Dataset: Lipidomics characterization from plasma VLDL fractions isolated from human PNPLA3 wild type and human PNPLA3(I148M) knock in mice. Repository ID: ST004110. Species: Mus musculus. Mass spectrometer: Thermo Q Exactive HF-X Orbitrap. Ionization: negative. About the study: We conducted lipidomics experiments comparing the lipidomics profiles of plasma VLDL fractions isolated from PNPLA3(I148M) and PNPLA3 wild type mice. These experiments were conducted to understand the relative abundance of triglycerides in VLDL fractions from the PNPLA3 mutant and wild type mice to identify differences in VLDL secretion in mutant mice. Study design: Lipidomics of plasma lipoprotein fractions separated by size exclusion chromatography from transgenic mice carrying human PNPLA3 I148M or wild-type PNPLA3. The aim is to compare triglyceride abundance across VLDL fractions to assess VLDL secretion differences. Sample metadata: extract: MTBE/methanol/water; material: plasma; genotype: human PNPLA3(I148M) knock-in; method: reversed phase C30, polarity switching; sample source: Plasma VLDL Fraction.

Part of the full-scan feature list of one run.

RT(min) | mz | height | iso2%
2.90 | 371.876 | 6.3e4 | -
2.93 | 640.810 | 7.1e4 | -
2.93 | 348.857 | 6.0e4 | -
2.93 | 616.870 | 4.7e4 | -
2.93 | 576.883 | 4.0e4 | -
2.95 | 272.051 | 4.7e4 | -
2.96 | 225.795 | 4.9e4 | -
2.99 | 249.002 | 1.7e5 | -
2.99 | 248.730 | 9.3e4 | -
2.99 | 335.892 | 4.3e4 | -
3.01 | 272.899 | 5.6e4 | -
3.02 | 248.832 | 5.3e4 | -
3.02 | 380.931 | 4.5e4 | -
3.02 | 490.859 | 3.9e4 | -
3.04 | 334.026 | 5.6e4 | -
3.04 | 243.061 | 4.6e4 | -
3.04 | 231.048 | 3.8e4 | -
3.05 | 616.871 | 5.8e4 | -
3.05 | 663.436 | 5.6e4 | -
3.05 | 610.842 | 5.4e4 | -
3.05 | 224.803 | 5.2e4 | -
3.05 | 542.854 | 4.9e4 | -
3.07 | 248.828 | 7.6e4 | -
3.07 | 229.008 | 6.7e4 | -
3.10 | 225.908 | 9.8e4 | -
3.10 | 221.801 | 5.7e4 | -
3.10 | 253.082 | 4.9e4 | -
3.10 | 316.961 | 4.2e4 | -
3.11 | 346.997 | 6.7e4 | -
3.11 | 506.872 | 5.1e4 | -
3.11 | 440.889 | 4.9e4 | -
3.13 | 248.945 | 1.8e5 | -
3.13 | 224.894 | 1.4e5 | -
3.13 | 471.943 | 4.1e4 | -
3.14 | 236.930 | 7.8e4 | -
3.16 | 426.886 | 5.3e4 | -
3.17 | 249.120 | 5.2e4 | -
3.19 | 222.898 | 6.7e4 | -
3.19 | 534.932 | 6.2e4 | -
3.19 | 294.954 | 4.7e4 | -
3.20 | 250.981 | 6.5e4 | -
3.20 | 494.871 | 5.4e4 | -
3.20 | 334.026 | 4.1e4 | -
3.22 | 844.948 | 6.7e4 | -
3.23 | 249.051 | 1.4e5 | -
3.23 | 236.930 | 9.1e4 | -
3.23 | 235.919 | 7.2e4 | -
3.25 | 371.119 | 5.9e4 | -
3.26 | 556.871 | 6.9e4 | -
3.26 | 212.979 | 6.2e4 | -
3.26 | 247.105 | 5.9e4 | -
3.26 | 390.822 | 4.0e4 | -
3.28 | 486.342 | 5.7e4 | -
3.28 | 586.838 | 5.1e4 | -
3.28 | 480.961 | 4.1e4 | -
3.29 | 331.973 | 8.3e4 | -
3.29 | 514.894 | 6.1e4 | -
3.29 | 204.956 | 4.9e4 | -
3.31 | 492.856 | 6.9e4 | -
3.31 | 221.801 | 6.5e4 | -
3.31 | 243.061 | 5.8e4 | -
3.31 | 490.859 | 5.8e4 | -
3.31 | 304.914 | 5.6e4 | -
3.31 | 316.096 | 5.4e4 | -
3.31 | 349.874 | 5.0e4 | -
3.31 | 548.883 | 4.0e4 | -
3.31 | 359.108 | 4.0e4 | -
3.32 | 239.903 | 5.7e4 | -
3.34 | 272.051 | 6.0e4 | -
3.35 | 641.379 | 6.7e4 | -
3.35 | 642.807 | 6.1e4 | -
3.35 | 392.820 | 6.0e4 | -
3.35 | 212.988 | 4.7e4 | -
3.35 | 616.870 | 4.4e4 | -
3.35 | 224.803 | 4.1e4 | -
3.37 | 650.405 | 7.9e4 | -
3.37 | 513.369 | 7.8e4 | -
3.37 | 230.041 | 4.9e4 | -
3.38 | 572.385 | 1.8e5 | -
3.38 | 250.160 | 7.9e4 | -
3.38 | 356.888 | 5.4e4 | -
3.38 | 505.904 | 5.4e4 | -
3.40 | 576.883 | 7.0e4 | -
3.40 | 460.892 | 6.7e4 | -
3.41 | 249.964 | 6.4e4 | -
3.41 | 384.949 | 3.9e4 | -
3.43 | 249.010 | 1.2e5 | -
3.43 | 248.831 | 6.1e4 | -
3.43 | 242.177 | 5.4e4 | -
3.43 | 334.026 | 4.4e4 | -
3.46 | 238.008 | 1.4e5 | -
3.46 | 514.921 | 6.7e4 | -
3.47 | 301.526 | 4.4e4 | -
3.49 | 339.905 | 1.5e5 | -
3.49 | 247.105 | 5.7e4 | -
3.50 | 221.800 | 7.2e4 | -
3.50 | 272.899 | 6.1e4 | -
3.50 | 235.919 | 5.9e4 | -
3.50 | 470.913 | 4.9e4 | -
3.52 | 584.841 | 5.0e4 | -
3.53 | 484.332 | 7.5e4 | -
3.53 | 638.813 | 5.9e4 | -
3.53 | 587.907 | 4.5e4 | -
3.55 | 424.889 | 9.5e4 | -
3.56 | 380.931 | 5.2e4 | -
3.58 | 357.905 | 6.2e4 | -
3.58 | 542.853 | 4.1e4 | -
3.58 | 426.887 | 3.9e4 | -
3.58 | 253.145 | 3.8e4 | -
3.59 | 362.876 | 6.3e4 | -
3.59 | 522.910 | 5.8e4 | -
3.59 | 554.940 | 5.6e4 | -
3.59 | 728.436 | 5.0e4 | -
3.59 | 343.995 | 4.6e4 | -
3.61 | 331.973 | 7.3e4 | -
3.61 | 393.943 | 6.0e4 | -
3.61 | 658.820 | 5.5e4 | -
3.61 | 301.526 | 4.9e4 | -
3.62 | 244.055 | 6.9e4 | -
3.64 | 229.008 | 6.0e4 | -
3.65 | 350.271 | 1.6e5 | -
3.65 | 248.949 | 1.5e5 | -
3.65 | 616.870 | 5.3e4 | -
3.65 | 394.891 | 4.2e4 | -
3.67 | 486.952 | 7.8e4 | -
3.67 | 586.838 | 6.0e4 | -
3.67 | 519.919 | 5.8e4 | -
3.67 | 339.200 | 5.1e4 | -
3.67 | 508.870 | 4.5e4 | -
3.68 | 602.853 | 8.5e4 | -
3.68 | 347.876 | 6.1e4 | -
3.69 | 248.828 | 6.6e4 | -
3.71 | 588.835 | 6.1e4 | -
3.71 | 371.119 | 4.4e4 | -
3.74 | 312.920 | 5.2e4 | -
3.74 | 590.898 | 4.8e4 | -
3.77 | 236.929 | 6.4e4 | -
3.77 | 285.909 | 5.9e4 | -
3.77 | 392.820 | 5.8e4 | -
3.77 | 522.910 | 5.5e4 | -
3.77 | 494.853 | 5.2e4 | -
3.77 | 504.876 | 4.0e4 | -
3.78 | 224.891 | 8.8e4 | -
3.80 | 239.067 | 5.7e4 | -
3.80 | 573.891 | 4.6e4 | -
3.81 | 514.894 | 5.4e4 | -
3.83 | 249.214 | 7.7e4 | -
3.83 | 349.873 | 5.8e4 | -
3.83 | 542.854 | 5.3e4 | -
3.84 | 229.008 | 6.7e4 | -
3.84 | 348.883 | 6.1e4 | -
3.87 | 242.176 | 7.0e4 | -
3.90 | 285.909 | 5.1e4 | -
3.90 | 426.886 | 4.7e4 | -
3.90 | 548.883 | 4.7e4 | -
3.92 | 681.419 | 9.2e4 | -
3.92 | 253.082 | 4.4e4 | -
3.93 | 393.943 | 5.0e4 | -
3.95 | 227.028 | 7.6e4 | -
3.95 | 534.931 | 6.9e4 | -
3.95 | 486.952 | 5.1e4 | -
3.96 | 576.883 | 6.0e4 | -
3.98 | 248.827 | 8.0e4 | -
3.98 | 257.940 | 7.6e4 | -
3.99 | 312.920 | 4.4e4 | -
4.01 | 371.119 | 4.2e4 | -
4.02 | 616.870 | 6.2e4 | -
4.02 | 334.026 | 4.9e4 | -
4.02 | 634.881 | 4.8e4 | -
4.02 | 548.948 | 4.8e4 | -
4.04 | 658.819 | 5.3e4 | -
4.04 | 472.910 | 4.1e4 | -
4.05 | 212.979 | 5.3e4 | -
4.07 | 522.910 | 5.1e4 | -
4.07 | 223.798 | 5.1e4 | -
4.07 | 272.899 | 4.4e4 | -
4.08 | 844.948 | 5.3e4 | -
4.11 | 250.160 | 6.6e4 | -
4.11 | 262.990 | 6.5e4 | -
4.11 | 247.795 | 5.7e4 | -
4.14 | 248.730 | 9.2e4 | -
4.14 | 357.904 | 5.6e4 | -
4.16 | 212.911 | 7.2e4 | -
4.16 | 490.858 | 5.7e4 | -
4.17 | 316.961 | 5.3e4 | -
4.20 | 204.956 | 4.7e4 | -
4.22 | 248.949 | 2.0e5 | -
4.24 | 542.854 | 6.5e4 | -
4.24 | 576.882 | 5.2e4 | -
4.26 | 505.903 | 7.3e4 | -
4.26 | 346.997 | 6.2e4 | -
4.27 | 249.963 | 6.4e4 | -
4.29 | 642.807 | 8.3e4 | -
4.29 | 584.842 | 5.2e4 | -
4.29 | 222.897 | 5.1e4 | -
4.29 | 371.876 | 4.6e4 | -
4.30 | 243.060 | 5.9e4 | -
4.30 | 362.876 | 5.2e4 | -
4.32 | 338.271 | 1.7e5 | -
4.32 | 348.883 | 4.3e4 | -
